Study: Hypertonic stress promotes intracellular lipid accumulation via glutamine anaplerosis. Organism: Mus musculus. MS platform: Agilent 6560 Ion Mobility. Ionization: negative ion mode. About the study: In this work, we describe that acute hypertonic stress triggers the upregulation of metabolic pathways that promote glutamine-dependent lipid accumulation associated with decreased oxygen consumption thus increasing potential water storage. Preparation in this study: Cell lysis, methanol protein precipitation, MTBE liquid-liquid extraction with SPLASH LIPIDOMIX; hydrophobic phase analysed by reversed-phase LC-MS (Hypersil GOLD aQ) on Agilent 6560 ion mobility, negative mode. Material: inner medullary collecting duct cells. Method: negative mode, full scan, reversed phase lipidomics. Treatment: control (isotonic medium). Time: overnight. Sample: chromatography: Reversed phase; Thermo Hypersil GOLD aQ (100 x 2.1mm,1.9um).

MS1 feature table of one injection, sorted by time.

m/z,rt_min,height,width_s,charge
379.0088,7.69,9.9e3,68,-
263.0036,7.69,9.2e3,93,-
245.0001,7.69,9.0e3,9,-
230.9871,7.69,8.3e3,10,-
311.0073,7.69,7.7e3,27,-
293.0002,7.71,8.3e3,16,-
533.2928,7.71,8.0e3,15,-
325.2747,7.73,1.2e4,10,-
427.3230,7.73,1.1e4,10,-
329.0056,7.73,9.5e3,33,-
303.0007,7.73,8.4e3,7,-
325.0001,7.74,9.2e3,11,-
427.0130,7.76,9.1e3,25,-
257.0035,7.76,8.6e3,215,-
255.0044,7.76,7.9e3,20,-
304.9987,7.78,9.8e3,8,-
242.9886,7.81,1.1e4,95,-
274.9995,7.81,1.0e4,50,-
297.0025,7.81,9.9e3,48,-
347.0094,7.81,8.6e3,13,-
260.9963,7.81,8.1e3,19,-
1094.9295,7.83,1.1e4,81,-
283.0036,7.83,9.7e3,10,-
508.3403,7.84,2.1e4,10,1
273.0153,7.84,9.7e3,19,-
233.0044,7.84,8.0e3,21,-
214.9949,7.84,7.7e3,89,-
245.0008,7.86,9.6e3,7,-
425.0134,7.86,8.4e3,102,-
230.9979,7.88,8.7e3,8,-
305.0203,7.88,8.0e3,8,-
355.0098,7.89,1.0e4,9,-
216.9915,7.89,7.8e3,188,-
243.0047,7.91,7.6e3,8,-
377.0104,7.93,8.9e3,87,-
273.0097,7.94,1.0e4,42,-
299.0024,7.94,9.3e3,13,-
560.3720,7.94,8.7e3,8,-
162.9823,7.94,8.5e3,25,-
345.0088,7.96,1.0e4,95,-
347.0047,7.96,9.8e3,11,-
483.0177,7.98,1.1e4,176,-
276.9980,7.98,9.7e3,32,-
303.0021,7.98,9.6e3,7,-
327.0039,7.98,8.1e3,26,-
361.0121,7.99,8.9e3,12,-
427.0179,7.99,8.9e3,18,-
393.0098,7.99,8.4e3,8,-
283.0060,7.99,7.8e3,12,-
409.0142,8.03,9.1e3,13,-
267.0053,8.03,8.5e3,9,-
165.0189,8.06,1.9e4,11,-
648.4242,8.06,1.3e4,10,-
453.3944,8.06,1.2e4,20,-
139.0066,8.06,9.6e3,10,-
349.0081,8.06,9.4e3,42,-
415.2329,8.06,8.4e3,20,-
185.0281,8.08,1.6e4,10,-
231.0870,8.08,8.4e3,12,-
265.1479,8.08,7.7e3,6,-
230.9979,8.08,7.6e3,12,-
264.9912,8.09,1.1e4,123,-
459.2279,8.09,9.8e3,16,-
629.0302,8.09,9.7e3,38,-
283.0028,8.14,1.0e4,10,-
271.0002,8.14,7.9e3,7,-
389.2690,8.14,7.8e3,5,-
241.0070,8.16,1.1e4,43,-
347.0039,8.16,9.0e3,29,-
315.0073,8.16,8.6e3,89,-
303.0065,8.17,8.9e3,12,-
286.9985,8.19,1.2e4,26,-
279.0036,8.19,9.3e3,110,-
251.0103,8.19,7.6e3,15,-
560.3717,8.21,1.7e4,11,1
369.0071,8.21,1.1e4,84,-
305.0066,8.21,1.1e4,36,-
255.0060,8.21,7.6e3,7,-
337.0056,8.22,9.1e3,11,-
441.3378,8.24,1.0e4,8,-
347.0094,8.24,8.5e3,16,-
355.0134,8.26,1.2e4,236,-
267.0018,8.26,8.0e3,14,-
311.0049,8.27,9.1e3,87,-
327.0044,8.29,8.7e3,15,-
275.0001,8.31,8.3e3,12,-
276.9950,8.32,9.9e3,14,-
162.9826,8.34,9.0e3,41,-
915.5978,8.36,1.7e4,8,1
367.0092,8.36,9.4e3,53,-
245.0021,8.36,8.4e3,4,-
266.9880,8.39,8.0e3,16,-
296.9985,8.41,1.0e4,23,-
582.4137,8.42,1.9e4,10,1
295.0022,8.42,8.6e3,14,-
267.0058,8.42,7.7e3,5,-
244.9960,8.44,9.3e3,17,-
276.9934,8.51,1.1e4,12,-
427.0144,8.51,9.5e3,27,-
165.0408,8.51,7.8e3,9,-
242.9894,8.52,1.1e4,26,-
254.9876,8.52,1.1e4,18,-
427.0106,8.54,8.0e3,7,-
262.9935,8.61,9.5e3,15,-
808.5337,8.61,8.8e3,18,-
305.0044,8.61,8.3e3,6,-
347.0073,8.62,8.2e3,11,-
276.9960,8.66,1.1e4,18,-
535.0243,8.66,7.7e3,13,-
525.0201,8.67,7.8e3,6,-
263.0097,8.69,8.3e3,15,-
369.0337,8.69,7.7e3,17,-
286.9968,8.71,1.2e4,11,-
337.0004,8.71,1.0e4,13,-
369.0053,8.72,1.1e4,30,-
435.0136,8.72,1.0e4,216,-
297.0016,8.72,1.0e4,11,-
295.0028,8.72,8.4e3,18,-
273.0141,8.72,8.1e3,9,-
270.9983,8.72,7.9e3,17,-
792.5393,8.74,7.8e3,10,-
593.4059,8.77,9.2e3,11,-
272.9969,8.77,8.7e3,9,-
173.0452,8.79,1.4e4,14,-
395.2432,8.79,8.6e3,4,-
887.0533,8.79,8.4e3,241,-
869.0518,8.79,8.1e3,89,-
1269.7649,8.81,1.5e4,6,1
359.0033,8.81,1.1e4,71,-
357.1899,8.81,9.6e3,24,-
337.0081,8.81,9.0e3,16,-
345.1552,8.81,8.8e3,13,-
793.0460,8.81,8.4e3,220,-
781.0455,8.81,8.4e3,218,-
425.0152,8.81,8.1e3,8,-
553.4812,8.81,7.9e3,27,-
185.0276,8.82,1.5e4,10,-
165.0190,8.82,1.5e4,11,-
527.0229,8.82,1.0e4,195,-
689.0377,8.82,9.9e3,199,-
349.0091,8.82,9.5e3,20,-
139.0066,8.82,8.7e3,8,-
523.4719,8.82,8.6e3,33,-
111.0451,8.82,8.4e3,33,-
489.2724,8.82,8.4e3,14,-
231.0871,8.82,8.3e3,15,-
158.9772,8.82,8.2e3,30,-
139.0765,8.82,7.8e3,17,-
947.0589,8.82,7.8e3,240,-
575.0282,8.84,1.0e4,239,-
343.0064,8.84,9.0e3,86,-
459.2277,8.84,9.0e3,24,-
481.4252,8.84,8.8e3,14,-
855.0504,8.84,8.5e3,250,-
923.0568,8.84,8.2e3,322,-
705.0383,8.86,1.1e4,326,-
431.2279,8.86,8.8e3,17,-
879.0536,8.86,8.0e3,306,-
685.0376,8.87,8.8e3,229,-
505.3318,8.87,8.0e3,5,-
834.5493,8.90,1.1e4,28,-
818.5546,8.90,9.4e3,25,-
287.0014,8.92,1.1e4,13,-
170.9876,8.92,8.6e3,319,-
235.0002,8.92,8.3e3,152,-
199.0002,8.92,7.8e3,63,-
317.0044,8.94,1.2e4,112,-
216.9913,8.94,9.1e3,105,-
207.0047,8.94,7.7e3,30,-
369.0026,8.95,1.1e4,8,-
641.0328,8.95,1.0e4,225,-
397.0134,8.97,1.1e4,224,-
265.0097,8.97,7.8e3,27,-
264.9945,8.99,1.2e4,14,-
219.0041,8.99,9.1e3,45,-
243.0048,8.99,7.8e3,16,-
1144.9258,9.00,9.0e3,149,-
511.0229,9.02,1.1e4,296,-
643.0335,9.02,1.1e4,269,-
230.9878,9.02,1.1e4,71,-
263.0031,9.02,1.0e4,15,-
276.9921,9.02,1.0e4,11,-
491.0192,9.02,9.8e3,213,-
277.0094,9.02,8.3e3,11,-
176.9980,9.04,1.4e4,40,-
583.0283,9.04,1.2e4,331,-
337.0012,9.04,1.1e4,12,-
305.0073,9.04,1.0e4,20,-
286.9990,9.05,1.4e4,73,-
264.9914,9.05,1.3e4,96,-
451.0162,9.05,1.1e4,22,-
267.0002,9.05,9.3e3,28,-
689.0415,9.05,9.3e3,5,-
557.0309,9.05,9.2e3,9,-
251.0041,9.05,8.9e3,24,-
465.4309,9.07,2.1e4,14,1
192.9907,9.07,1.4e4,279,-
361.0091,9.07,1.3e4,86,-
242.9879,9.07,1.2e4,16,-
180.9907,9.07,1.1e4,253,-
